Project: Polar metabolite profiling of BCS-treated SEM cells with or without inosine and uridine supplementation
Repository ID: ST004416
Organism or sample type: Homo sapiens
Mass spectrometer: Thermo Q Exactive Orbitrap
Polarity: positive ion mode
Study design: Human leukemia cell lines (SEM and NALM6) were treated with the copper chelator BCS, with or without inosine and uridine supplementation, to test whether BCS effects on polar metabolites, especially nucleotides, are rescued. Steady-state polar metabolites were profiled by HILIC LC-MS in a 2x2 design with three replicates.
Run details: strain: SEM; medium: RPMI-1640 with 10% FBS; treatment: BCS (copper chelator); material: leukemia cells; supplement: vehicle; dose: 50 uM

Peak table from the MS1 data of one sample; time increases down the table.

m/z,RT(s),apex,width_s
177.112,151,3.4e5,17
667.442,151,3.4e5,9
254.211,151,2.1e5,10
133.086,152,6.0e5,24
212.149,152,4.9e5,15
444.379,152,4.5e5,40
543.006,152,3.5e5,7
128.107,152,3.3e5,15
532.384,152,2.6e5,102
647.411,152,2.5e5,13
199.096,152,2.1e5,16
285.094,154,4.8e5,69
192.069,154,3.5e5,12
799.520,155,3.2e5,18
776.551,155,2.8e5,22
152.107,155,2.4e5,8
882.603,155,2.3e5,7
124.112,156,5.9e5,16
153.091,156,4.4e5,25
676.440,156,3.4e5,12
144.065,156,3.3e5,32
874.058,156,3.3e5,7
906.600,156,2.8e5,9
174.112,156,2.7e5,37
156.138,157,6.6e5,23
618.067,157,3.9e5,12
125.096,157,3.7e5,24
172.097,157,2.9e5,12
638.571,157,2.4e5,10
695.924,157,2.3e5,10
155.107,157,2.2e5,8
270.154,158,4.6e5,17
135.080,158,3.3e5,45
534.356,158,2.9e5,10
190.097,158,2.8e5,7
438.378,158,2.7e5,70
757.472,158,2.5e5,14
100.112,158,2.1e5,8
87.399,159,7.8e5,39
253.128,159,7.8e5,22
609.399,159,3.9e5,13
727.462,159,3.5e5,8
632.411,159,3.4e5,16
190.050,159,3.3e5,31
787.526,159,2.8e5,7
962.623,159,2.3e5,9
778.008,160,3.3e5,15
147.092,160,3.1e5,30
130.086,162,5.7e5,17
89.060,162,4.6e5,35
669.421,162,3.6e5,13
150.027,162,3.5e5,39
872.992,162,2.7e5,7
797.586,162,2.6e5,15
860.615,162,2.4e5,13
801.618,162,2.2e5,15
705.448,163,2.6e5,8
721.591,163,2.3e5,16
299.161,163,2.2e5,9
270.102,164,3.9e5,46
572.021,164,3.3e5,23
912.536,164,2.9e5,8
342.191,164,2.6e5,9
793.556,164,2.4e5,29
548.504,164,2.4e5,32
352.160,164,2.3e5,10
730.573,165,3.2e5,29
771.606,165,2.6e5,10
705.525,165,2.3e5,20
138.091,166,4.6e5,16
731.605,166,2.8e5,26
100.112,166,2.4e5,16
784.488,166,2.3e5,13
461.358,167,6.6e5,48
110.024,167,4.8e5,13
509.312,167,3.2e5,12
401.261,167,2.9e5,14
484.303,167,2.6e5,12
355.721,167,2.6e5,15
298.096,167,2.3e5,8
136.112,168,3.1e5,41
312.114,168,1.9e5,9
206.066,171,8.1e5,10
673.912,171,3.4e5,12
104.070,171,3.1e5,37
131.085,171,2.7e5,21
126.055,171,2.6e5,16
102.091,171,2.3e5,10
192.138,171,2.2e5,8
208.154,171,2.2e5,9
144.982,171,1.8e5,9
181.159,172,2.1e5,6
209.102,173,7.2e5,22
294.054,173,5.4e5,30
203.175,173,5.0e5,13
139.075,175,2.8e5,16
172.152,175,1.7e5,13
119.085,177,2.4e5,41
89.071,177,2.2e5,7
229.154,177,2.1e5,13
171.113,178,6.6e5,85
156.102,178,4.2e5,20
128.107,178,3.1e5,20
325.102,178,2.8e5,24
124.039,178,2.6e5,15
243.098,178,2.5e5,20
721.505,179,2.5e5,33
395.399,179,2.0e5,17
200.055,179,1.9e5,10
213.098,179,1.9e5,61
313.102,180,5.0e5,16
482.905,180,4.7e5,14
445.936,180,3.8e5,43
446.232,180,3.5e5,15
488.357,180,2.6e5,76
232.118,180,2.4e5,22
424.363,180,2.0e5,13
740.521,180,1.9e5,22
119.090,180,1.7e5,13
771.607,180,1.5e5,9
846.902,181,7.1e5,18
412.936,181,3.1e5,46
377.165,181,2.5e5,71
283.078,181,2.3e5,41
468.388,181,2.0e5,8
139.050,182,7.5e5,25
188.092,182,2.3e5,20
311.073,182,2.2e5,9
669.421,182,1.9e5,10
426.013,182,1.7e5,9
445.729,183,3.8e5,16
874.057,183,2.3e5,21
214.071,183,2.0e5,28
918.596,183,1.8e5,10
184.097,185,1.9e5,52
217.071,185,1.8e5,10
563.345,185,1.8e5,9
487.005,186,3.2e5,17
315.087,186,2.6e5,17
840.642,186,2.2e5,10
240.086,187,2.1e5,25
147.076,187,1.7e5,8
125.071,187,1.5e5,9
742.536,187,1.5e5,15
121.040,188,6.7e5,23
309.126,188,2.9e5,49
111.493,188,2.6e5,43
445.734,188,2.0e5,28
441.126,188,2.0e5,17
298.185,188,1.5e5,8
425.287,189,2.0e5,48
202.180,190,4.3e5,21
428.951,190,3.9e5,43
71.939,190,3.5e5,26
449.980,190,2.9e5,23
139.086,190,2.9e5,11
808.520,190,2.8e5,29
302.050,190,2.1e5,13
261.130,190,1.9e5,10
72.050,190,1.7e5,46
841.947,191,7.6e5,45
411.943,191,4.4e5,40
446.226,191,3.2e5,37
137.071,191,2.9e5,36
773.623,191,2.1e5,43
628.537,191,1.8e5,28
214.090,191,1.8e5,29
895.569,191,1.7e5,36
777.504,191,1.6e5,6
133.076,191,1.6e5,10
721.591,191,1.4e5,10
490.329,193,2.3e5,7
482.404,193,1.9e5,44
689.454,193,1.7e5,8
91.054,193,1.7e5,103
258.073,193,1.3e5,9
196.126,194,1.7e5,7
757.472,194,1.6e5,14
477.309,194,1.4e5,11
299.161,194,1.2e5,7
71.939,195,3.6e5,9
355.219,195,2.4e5,22
755.492,195,1.7e5,22
246.114,195,1.7e5,16
150.027,195,1.7e5,20
399.747,195,1.6e5,15
698.455,196,2.6e5,28
843.945,196,2.4e5,40
128.070,196,2.0e5,43
468.388,196,1.7e5,13
422.337,196,1.6e5,16
202.107,197,3.9e5,51
331.222,197,2.8e5,44
203.103,197,2.8e5,23
171.084,197,2.7e5,13
245.095,197,2.3e5,32
377.262,197,1.8e5,13
713.446,197,1.8e5,8
178.159,197,1.5e5,9
118.065,197,1.4e5,5
793.555,197,1.4e5,9
255.043,198,2.9e5,14
755.994,198,2.5e5,25
783.474,200,1.4e5,8
873.554,201,2.2e5,32
887.564,201,1.9e5,6
316.267,201,1.6e5,13
152.070,202,3.5e5,16
198.087,202,3.5e5,34
332.330,202,2.4e5,52
826.497,202,2.2e5,26
844.434,202,2.2e5,99
231.097,203,2.7e5,20
171.076,203,2.1e5,31
449.981,203,1.8e5,7
119.089,203,1.5e5,15
368.264,203,1.3e5,8
294.154,203,1.3e5,8
576.410,204,2.7e5,86
542.336,204,2.2e5,17
513.319,204,1.9e5,33
211.117,204,1.8e5,11
261.130,204,1.7e5,11
158.117,204,1.4e5,10
101.071,205,5.1e5,18
344.117,205,3.9e5,25
95.060,205,2.2e5,15
174.076,205,2.1e5,48
235.007,206,4.0e5,13
799.519,206,1.4e5,23
757.554,206,1.4e5,13
277.200,206,1.2e5,10
421.760,208,2.6e5,31
605.550,208,1.7e5,11
186.076,209,4.7e5,25
168.065,209,3.4e5,26
650.467,209,2.0e5,52
761.463,209,1.9e5,21
276.071,209,1.6e5,14
271.092,209,1.5e5,16
131.034,210,5.1e5,14
213.087,210,4.9e5,47
241.154,210,3.3e5,24
216.196,210,1.6e5,8
473.278,210,1.4e5,7
166.097,210,1.2e5,13
433.284,210,1.2e5,6
218.138,211,3.1e5,20
156.065,211,2.0e5,56
874.058,211,1.6e5,7
730.571,211,1.5e5,18
164.055,211,1.5e5,11
158.096,211,1.4e5,8
316.267,211,1.2e5,14
187.126,211,1.2e5,7
281.139,212,1.6e5,24
253.128,212,1.3e5,14
87.734,212,1.1e5,11
127.086,213,7.8e5,17
491.983,213,5.5e5,138
527.995,213,2.1e5,22
905.593,213,1.5e5,17
258.170,213,1.3e5,7
836.542,213,1.2e5,9
230.066,214,7.1e5,17
90.108,214,2.2e5,24
771.568,214,1.7e5,26
713.446,214,1.3e5,13
90.547,214,1.3e5,22
304.299,216,3.1e5,25
87.399,216,3.0e5,6
698.455,216,2.1e5,7
368.264,216,1.7e5,6
276.180,216,1.5e5,13
215.139,216,1.5e5,8
631.914,216,1.5e5,8
468.317,216,1.4e5,11
767.576,216,1.3e5,11
588.382,216,1.3e5,14
172.060,217,7.2e5,18
212.055,217,1.2e5,10
795.571,217,1.2e5,11
468.388,217,1.2e5,11
84.508,219,4.3e5,13
838.007,219,1.8e5,13
259.201,219,1.2e5,17
71.939,220,2.7e5,9
631.413,220,2.2e5,10
155.045,220,2.0e5,26
869.942,220,1.8e5,38
445.036,220,1.6e5,11
154.050,220,1.3e5,8
496.303,220,1.3e5,10
111.055,221,1.5e5,15
804.987,221,1.3e5,15
246.170,221,1.3e5,29
574.042,221,1.2e5,13
116.071,221,1.0e5,15
162.076,223,6.1e5,26
526.432,223,1.6e5,39
90.217,223,1.1e5,72
255.043,224,8.3e5,5
364.989,224,3.8e5,5
337.031,224,3.0e5,6
125.071,224,2.6e5,33
170.045,224,1.4e5,9
239.175,224,1.2e5,14
512.343,224,1.1e5,9
150.112,225,6.3e5,28
90.108,225,3.0e5,6
518.316,225,1.8e5,14
826.496,225,1.5e5,11
814.686,225,1.4e5,34
216.196,225,1.4e5,24
487.299,225,1.4e5,13
281.099,225,1.3e5,18
147.080,225,1.1e5,9
413.775,226,4.8e5,15
414.028,226,4.7e5,29
414.223,226,4.0e5,18
146.117,226,2.6e5,18
422.336,226,1.4e5,24
585.359,226,1.4e5,15
124.087,227,7.3e5,23
414.230,227,5.1e5,26
368.264,227,1.1e5,29
377.233,228,3.5e5,14
512.985,228,2.0e5,13
399.748,229,1.9e5,17
572.085,229,1.9e5,28
496.340,229,1.5e5,10
562.058,229,1.3e5,17
174.128,229,1.2e5,44
111.081,231,3.4e5,28
158.090,231,2.4e5,23
367.004,231,1.4e5,14
137.059,231,1.3e5,21
158.117,232,2.7e5,21
565.362,232,1.6e5,15
199.116,232,1.4e5,26
90.547,232,1.2e5,9
692.557,232,1.1e5,6
136.039,232,9.8e4,9
140.079,233,2.2e5,31
87.399,233,1.8e5,8
604.057,233,1.4e5,23
403.119,233,1.2e5,6
84.620,233,1.0e5,10
237.169,234,1.4e5,9
128.107,234,1.4e5,21
164.143,234,1.3e5,44
203.055,234,9.6e4,41
175.144,235,3.5e5,23
517.305,235,1.5e5,14
131.049,235,1.5e5,24
212.201,235,1.3e5,14
90.547,235,1.1e5,9
496.303,236,1.5e5,5
447.347,236,1.1e5,12
216.087,236,1.1e5,22
294.116,236,1.1e5,40
316.267,236,1.0e5,13
433.284,236,8.7e4,8
267.083,236,6.8e4,10
118.065,237,2.0e5,31
103.054,237,1.5e5,28
202.180,237,1.1e5,28
217.140,237,9.9e4,14
186.222,237,9.9e4,14
102.091,237,9.5e4,23
175.116,239,1.2e5,23
72.050,239,9.2e4,12
289.046,239,8.3e4,14
213.168,239,7.6e4,8
270.060,240,5.9e5,36
71.939,240,2.2e5,12
188.055,240,1.1e5,17
214.090,240,1.1e5,7
171.103,240,1.1e5,14
166.082,240,9.4e4,12
254.108,240,9.1e4,36
206.102,241,1.3e5,38
291.060,241,1.0e5,14
123.080,241,9.9e4,24
101.071,241,9.5e4,15
288.236,241,9.3e4,15
81.394,242,6.2e4,12
818.928,243,1.1e5,32
297.135,243,8.9e4,8
256.263,243,8.7e4,13
381.169,243,8.2e4,12
350.305,243,6.3e4,6
340.348,244,1.2e5,48
771.569,244,8.3e4,10
259.201,244,8.3e4,9
830.906,244,6.8e4,6
785.504,246,1.3e5,25
87.623,246,1.1e5,22
184.133,246,8.5e4,14
397.981,246,7.6e4,13
